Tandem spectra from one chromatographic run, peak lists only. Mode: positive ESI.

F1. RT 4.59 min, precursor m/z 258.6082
x:95.053; ab:7 / x:105.035; ab:100 / x:106.038; ab:9 / x:160.993; ab:7 / x:163.078; ab:44 / x:164.083; ab:5 / x:179.002; ab:19 / x:197.016; ab:35 / x:215.026; ab:54

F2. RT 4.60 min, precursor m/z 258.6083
x:105.035; ab:100 / x:106.038; ab:9 / x:160.994; ab:15 / x:163.079; ab:50 / x:164.081; ab:6 / x:179.005; ab:33 / x:191.062; ab:6 / x:197.016; ab:55 / x:198.020; ab:5 / x:209.072; ab:5 / x:215.027; ab:87 / x:216.030; ab:11 / x:233.037; ab:6

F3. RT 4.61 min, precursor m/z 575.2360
x:261.115; ab:64 / x:262.119; ab:9 / x:337.111; ab:100 / x:338.114; ab:20

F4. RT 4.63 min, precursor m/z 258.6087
x:105.035; ab:100 / x:106.038; ab:7 / x:160.994; ab:11 / x:163.079; ab:40 / x:164.082; ab:8 / x:179.006; ab:28 / x:197.017; ab:44 / x:198.019; ab:4 / x:215.027; ab:70 / x:216.030; ab:4

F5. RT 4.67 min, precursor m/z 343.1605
x:97.064; ab:6 / x:105.035; ab:79 / x:106.039; ab:6 / x:125.094; ab:5 / x:149.061; ab:9 / x:163.079; ab:100 / x:164.079; ab:9 / x:181.127; ab:5 / x:197.016; ab:7 / x:215.028; ab:11 / x:245.075; ab:5

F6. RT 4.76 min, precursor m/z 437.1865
x:175.116; ab:4 / x:235.137; ab:7 / x:377.166; ab:7 / x:435.171; ab:100 / x:435.246; ab:9 / x:435.281; ab:22 / x:437.180; ab:7

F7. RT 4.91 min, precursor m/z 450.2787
x:97.104; ab:14 / x:107.089; ab:7 / x:125.097; ab:19 / x:143.109; ab:6 / x:171.106; ab:24 / x:189.117; ab:40 / x:227.132; ab:100 / x:228.134; ab:12 / x:245.142; ab:58 / x:246.144; ab:12 / x:307.160; ab:5 / x:397.230; ab:16 / x:398.233; ab:6 / x:415.241; ab:32 / x:416.252; ab:7 / x:447.246; ab:11 / x:447.284; ab:15 / x:448.265; ab:5

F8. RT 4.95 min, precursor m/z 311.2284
x:95.047; ab:5 / x:97.102; ab:5 / x:105.035; ab:40 / x:105.071; ab:5 / x:106.068; ab:5 / x:109.103; ab:8 / x:139.117; ab:6 / x:147.117; ab:4 / x:149.063; ab:100 / x:161.099; ab:5 / x:163.113; ab:5 / x:165.093; ab:13 / x:215.022; ab:4 / x:217.077; ab:4 / x:235.093; ab:14 / x:275.207; ab:6 / x:293.216; ab:8 / x:309.211; ab:9

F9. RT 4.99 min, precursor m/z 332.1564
x:105.035; ab:23 / x:149.063; ab:100 / x:150.067; ab:11

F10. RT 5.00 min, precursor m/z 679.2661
x:247.093; ab:5 / x:285.107; ab:6 / x:337.111; ab:53 / x:338.115; ab:13 / x:351.221; ab:20 / x:352.223; ab:5 / x:353.236; ab:7 / x:365.143; ab:100 / x:366.148; ab:22 / x:367.127; ab:11

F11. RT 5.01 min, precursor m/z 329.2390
x:95.086; ab:4 / x:105.036; ab:23 / x:109.101; ab:8 / x:125.097; ab:4 / x:137.097; ab:5 / x:139.114; ab:15 / x:149.063; ab:100 / x:151.116; ab:6 / x:155.111; ab:6 / x:157.127; ab:6 / x:163.115; ab:4 / x:193.127; ab:6 / x:211.139; ab:7 / x:293.217; ab:10

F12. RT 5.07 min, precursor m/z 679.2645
x:337.112; ab:56 / x:338.114; ab:8 / x:353.238; ab:5 / x:365.144; ab:100 / x:366.147; ab:25 / x:677.398; ab:4

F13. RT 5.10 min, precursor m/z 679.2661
x:337.111; ab:57 / x:338.117; ab:17 / x:365.145; ab:100 / x:366.147; ab:28 / x:367.128; ab:5

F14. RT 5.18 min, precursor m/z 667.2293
x:337.113; ab:53 / x:338.115; ab:12 / x:351.222; ab:7 / x:353.108; ab:100 / x:353.238; ab:6 / x:354.111; ab:15 / x:622.040; ab:10

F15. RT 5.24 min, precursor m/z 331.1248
x:105.035; ab:33 / x:121.031; ab:16 / x:149.063; ab:100 / x:150.067; ab:11 / x:165.058; ab:33

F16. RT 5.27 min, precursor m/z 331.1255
x:105.035; ab:28 / x:121.031; ab:5 / x:149.063; ab:100 / x:150.065; ab:8 / x:165.059; ab:13

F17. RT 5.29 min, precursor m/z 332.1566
x:105.035; ab:23 / x:125.099; ab:4 / x:149.063; ab:100 / x:150.066; ab:11

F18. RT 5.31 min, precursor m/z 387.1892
x:93.071; ab:6 / x:105.072; ab:100 / x:106.075; ab:10 / x:121.067; ab:19

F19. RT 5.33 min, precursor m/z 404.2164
x:93.071; ab:18 / x:99.046; ab:5 / x:105.072; ab:100 / x:106.076; ab:6 / x:111.046; ab:12 / x:119.051; ab:5 / x:121.067; ab:85 / x:122.070; ab:11 / x:129.058; ab:12 / x:147.069; ab:11

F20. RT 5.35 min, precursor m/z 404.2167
x:69.032; ab:5 / x:83.041; ab:5 / x:93.070; ab:23 / x:105.072; ab:100 / x:106.078; ab:4 / x:111.046; ab:15 / x:119.052; ab:8 / x:121.067; ab:85 / x:122.072; ab:6 / x:129.058; ab:17 / x:147.067; ab:9 / x:149.061; ab:5 / x:267.130; ab:5

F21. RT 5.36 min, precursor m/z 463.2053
x:233.081; ab:6 / x:243.091; ab:4 / x:261.108; ab:3 / x:347.116; ab:23 / x:348.119; ab:6 / x:461.294; ab:9 / x:463.203; ab:100

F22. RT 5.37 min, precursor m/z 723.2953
x:337.112; ab:11 / x:409.172; ab:100 / x:410.174; ab:28 / x:411.179; ab:4

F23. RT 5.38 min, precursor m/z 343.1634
x:105.035; ab:100 / x:163.079; ab:88 / x:164.081; ab:11 / x:247.094; ab:5

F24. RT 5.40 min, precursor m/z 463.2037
x:105.035; ab:6 / x:227.137; ab:5 / x:233.080; ab:5 / x:243.092; ab:9 / x:341.165; ab:6 / x:347.118; ab:15 / x:348.124; ab:11 / x:443.286; ab:5 / x:460.346; ab:9 / x:461.297; ab:13 / x:463.204; ab:100

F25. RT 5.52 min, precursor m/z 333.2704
x:105.035; ab:28 / x:149.064; ab:100 / x:150.066; ab:15

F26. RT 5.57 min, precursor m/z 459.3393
x:125.098; ab:4 / x:261.114; ab:5 / x:457.266; ab:4 / x:457.326; ab:6 / x:459.339; ab:100

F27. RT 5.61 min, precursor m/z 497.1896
x:125.098; ab:4 / x:133.091; ab:4 / x:233.082; ab:12 / x:261.117; ab:9 / x:381.103; ab:9 / x:497.189; ab:100

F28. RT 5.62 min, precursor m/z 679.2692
x:337.112; ab:62 / x:338.116; ab:11 / x:363.182; ab:5 / x:365.146; ab:100 / x:365.236; ab:4 / x:366.147; ab:25

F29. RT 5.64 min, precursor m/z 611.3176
x:151.117; ab:1 / x:197.083; ab:4 / x:211.102; ab:5 / x:213.119; ab:2 / x:227.133; ab:4 / x:263.080; ab:2 / x:337.113; ab:5 / x:385.167; ab:1 / x:389.236; ab:1 / x:401.226; ab:2 / x:423.208; ab:21 / x:424.219; ab:4 / x:437.227; ab:7 / x:438.234; ab:4 / x:609.298; ab:4 / x:609.339; ab:4 / x:609.432; ab:2 / x:611.318; ab:100

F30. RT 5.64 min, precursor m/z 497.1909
x:137.096; ab:3 / x:149.099; ab:3 / x:179.110; ab:3 / x:233.084; ab:8 / x:259.092; ab:3 / x:261.115; ab:7 / x:283.189; ab:3 / x:305.103; ab:6 / x:337.117; ab:3 / x:381.104; ab:13 / x:495.293; ab:5 / x:497.189; ab:100

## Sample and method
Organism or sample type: Homo sapiens
Instrument: maXis
Preparation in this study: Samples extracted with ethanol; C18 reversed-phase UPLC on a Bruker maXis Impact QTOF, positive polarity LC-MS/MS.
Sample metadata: clinical group: healthy late preterm infant; material: skin swab; method: C18 RP-UPLC maXis Impact positive mode
Keywords: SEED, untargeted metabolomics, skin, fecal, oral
